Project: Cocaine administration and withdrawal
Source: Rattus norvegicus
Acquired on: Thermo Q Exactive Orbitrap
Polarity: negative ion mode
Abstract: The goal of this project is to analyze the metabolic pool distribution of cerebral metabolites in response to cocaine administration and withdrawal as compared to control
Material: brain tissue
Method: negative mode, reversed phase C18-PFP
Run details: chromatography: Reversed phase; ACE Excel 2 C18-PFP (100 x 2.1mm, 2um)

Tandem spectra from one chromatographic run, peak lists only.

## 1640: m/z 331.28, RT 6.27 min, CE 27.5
313.24(100);
314.28(26);
331.26(5)

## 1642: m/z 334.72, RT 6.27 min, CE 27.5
294.88(100);
315.26(7)

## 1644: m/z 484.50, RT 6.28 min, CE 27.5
379.01(5);
400.93(19);
440.80(100);
442.19(4);
453.27(6);
458.83(5);
464.74(4)

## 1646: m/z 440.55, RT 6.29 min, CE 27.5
334.94(7);
378.47(17);
400.87(100)

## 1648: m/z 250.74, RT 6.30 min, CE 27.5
179.02(5);
188.93(28);
204.72(6);
206.50(100);
208.16(4);
220.15(4);
233.17(10);
234.14(3)

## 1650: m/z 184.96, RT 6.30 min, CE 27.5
85.19(4);
89.02(41);
89.90(4);
96.96(20);
99.07(4);
111.06(7);
112.95(4);
115.05(27);
123.24(7);
125.03(9);
126.96(7);
138.89(8);
139.99(11);
141.02(65);
143.05(4);
152.81(5);
154.97(7);
156.99(10);
166.24(20);
166.92(100);
185.13(69)

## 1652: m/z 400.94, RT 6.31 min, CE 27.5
294.93(82);
295.97(5);
357.09(3);
377.80(6);
387.04(4);
401.02(100)

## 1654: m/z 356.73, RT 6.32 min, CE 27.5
188.68(5);
289.00(5);
289.89(4);
294.93(100);
303.79(5);
310.27(3);
311.42(18);
312.59(87);
323.71(6);
324.93(4);
334.57(9);
338.96(8);
347.07(11)

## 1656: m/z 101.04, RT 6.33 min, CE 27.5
56.97(15);
100.91(100)

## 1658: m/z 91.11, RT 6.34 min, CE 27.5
58.97(7);
70.93(6);
89.01(4);
90.92(100)

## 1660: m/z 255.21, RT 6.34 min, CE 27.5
187.01(3);
193.09(3);
197.14(4);
210.99(7);
236.90(100);
237.88(6);
254.98(41)

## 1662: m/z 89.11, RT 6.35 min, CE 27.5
87.82(9);
88.94(100)

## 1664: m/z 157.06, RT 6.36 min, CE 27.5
59.09(1);
94.93(2);
111.04(1);
112.02(2);
113.04(6);
117.09(1);
124.77(2);
127.03(1);
128.09(1);
139.02(8);
157.05(100)

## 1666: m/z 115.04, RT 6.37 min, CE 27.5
70.96(6);
96.94(2);
114.94(100)

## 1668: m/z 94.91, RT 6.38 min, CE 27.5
94.16(5);
95.05(100)

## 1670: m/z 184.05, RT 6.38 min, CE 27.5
57.06(5);
68.95(6);
88.95(32);
93.07(10);
100.86(14);
108.96(18);
109.95(9);
111.11(6);
112.89(10);
125.04(22);
135.15(6);
138.97(100);
139.99(31);
141.07(16);
143.13(3);
150.86(5);
153.10(7);
154.83(7);
157.34(4);
165.02(59);
166.02(13);
167.06(4)

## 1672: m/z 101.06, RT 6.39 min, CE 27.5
56.95(12);
73.06(1);
82.97(1);
100.96(100)

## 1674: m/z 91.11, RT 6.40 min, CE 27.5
58.96(6);
70.95(7);
88.96(2);
90.91(100)

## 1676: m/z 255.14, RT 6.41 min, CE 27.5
236.84(100);
237.94(4);
255.14(18)

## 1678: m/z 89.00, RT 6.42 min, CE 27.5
87.85(4);
88.92(100)

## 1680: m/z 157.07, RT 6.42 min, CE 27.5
85.99(1);
87.13(1);
95.05(1);
99.03(1);
112.94(5);
113.88(1);
119.93(1);
127.07(2);
127.93(1);
138.35(4);
138.98(6);
157.03(100)

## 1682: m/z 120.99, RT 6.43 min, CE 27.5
76.91(3);
120.91(100)

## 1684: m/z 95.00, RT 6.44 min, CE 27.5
65.04(1);
94.88(100)

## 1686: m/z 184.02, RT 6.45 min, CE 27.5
58.01(7);
59.09(4);
84.84(3);
88.93(55);
92.89(4);
95.87(4);
97.07(3);
101.09(11);
109.01(18);
109.84(7);
121.08(6);
123.13(6);
125.02(21);
132.02(5);
139.05(87);
141.10(6);
142.14(14);
146.89(4);
151.03(4);
155.01(29);
164.94(100);
165.97(18);
167.12(6)

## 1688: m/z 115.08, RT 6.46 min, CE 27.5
70.89(3);
96.88(1);
114.91(100)

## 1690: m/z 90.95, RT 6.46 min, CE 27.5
58.99(6);
70.89(9);
88.98(3);
91.01(100)

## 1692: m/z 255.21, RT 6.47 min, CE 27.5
236.77(100);
237.98(7);
246.03(4);
246.96(3);
254.89(12)

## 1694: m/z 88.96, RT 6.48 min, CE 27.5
88.97(100)

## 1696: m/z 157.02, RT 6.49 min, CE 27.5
87.08(1);
95.19(1);
111.05(1);
112.93(7);
114.08(1);
115.05(1);
127.04(1);
139.01(7);
148.97(1);
157.12(100)

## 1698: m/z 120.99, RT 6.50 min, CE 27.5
77.02(4);
92.92(1);
120.94(100)

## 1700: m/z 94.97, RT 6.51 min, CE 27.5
65.08(1);
76.98(1);
94.83(100)

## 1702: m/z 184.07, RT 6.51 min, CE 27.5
56.97(7);
59.02(7);
73.20(5);
89.01(61);
92.97(9);
96.75(18);
100.87(35);
109.16(15);
123.25(4);
125.01(19);
139.02(50);
139.91(16);
140.99(21);
142.13(4);
151.13(5);
153.14(15);
153.85(4);
154.93(9);
165.02(100);
165.96(10);
167.24(4);
168.39(7)

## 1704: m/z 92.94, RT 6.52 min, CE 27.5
92.93(100)

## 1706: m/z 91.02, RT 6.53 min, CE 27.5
59.05(6);
70.93(7);
88.95(5);
90.97(100)

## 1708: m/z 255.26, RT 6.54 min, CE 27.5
210.89(5);
235.88(10);
236.97(100);
238.14(3);
245.99(5);
246.97(6);
254.96(13)

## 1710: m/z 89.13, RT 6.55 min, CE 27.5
87.94(8);
88.94(100)

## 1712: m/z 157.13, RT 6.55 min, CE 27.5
99.01(1);
111.19(1);
112.90(8);
114.02(1);
125.10(1);
126.84(2);
128.11(1);
139.12(4);
157.06(100)

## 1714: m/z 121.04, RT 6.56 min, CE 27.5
76.94(2);
101.02(1);
120.89(100)

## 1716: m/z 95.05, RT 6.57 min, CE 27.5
94.87(100)

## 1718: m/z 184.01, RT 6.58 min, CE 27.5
68.92(9);
72.80(4);
88.89(52);
91.90(5);
92.99(6);
94.12(4);
96.15(4);
96.99(6);
100.90(9);
108.97(14);
119.02(4);
121.02(4);
124.98(3);
138.97(95);
139.91(5);
151.00(4);
153.19(5);
155.09(22);
164.99(100);
166.04(16);
167.82(4);
174.01(4)

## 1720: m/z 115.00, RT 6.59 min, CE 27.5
97.04(1);
114.94(100)

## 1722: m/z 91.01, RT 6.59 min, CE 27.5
59.04(4);
70.89(6);
88.97(4);
90.95(100)

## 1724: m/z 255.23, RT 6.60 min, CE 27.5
169.37(3);
211.16(4);
226.02(7);
236.21(11);
236.91(100);
237.86(8);
245.69(8);
246.87(7);
255.03(20)

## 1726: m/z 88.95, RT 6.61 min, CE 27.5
71.05(1);
89.00(100)

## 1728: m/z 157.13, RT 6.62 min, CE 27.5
95.07(1);
96.88(1);
101.04(1);
110.95(2);
112.19(3);
113.05(4);
116.89(1);
128.10(1);
129.13(1);
138.98(6);
155.46(1);
157.09(100)

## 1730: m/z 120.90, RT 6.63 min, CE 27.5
77.05(5);
101.03(1);
120.95(100)

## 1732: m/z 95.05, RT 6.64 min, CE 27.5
93.96(6);
94.92(100)

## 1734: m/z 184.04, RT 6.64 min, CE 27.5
57.00(4);
69.11(5);
86.79(4);
88.83(44);
93.29(5);
95.08(5);
100.95(7);
108.95(22);
112.91(9);
121.02(8);
123.02(7);
125.13(17);
135.15(7);
137.07(5);
138.99(89);
140.06(23);
141.10(42);
145.10(5);
146.00(3);
155.06(6);
156.09(11);
165.05(100);
165.96(14);
168.03(8)

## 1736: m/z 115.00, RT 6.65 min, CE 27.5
58.95(1);
70.79(4);
97.00(2);
114.94(100)

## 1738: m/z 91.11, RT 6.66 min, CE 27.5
59.01(6);
70.86(6);
88.98(4);
90.93(100)

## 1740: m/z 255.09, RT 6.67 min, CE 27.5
236.03(9);
236.82(100);
237.66(6);
245.12(5);
246.12(12);
255.04(24)
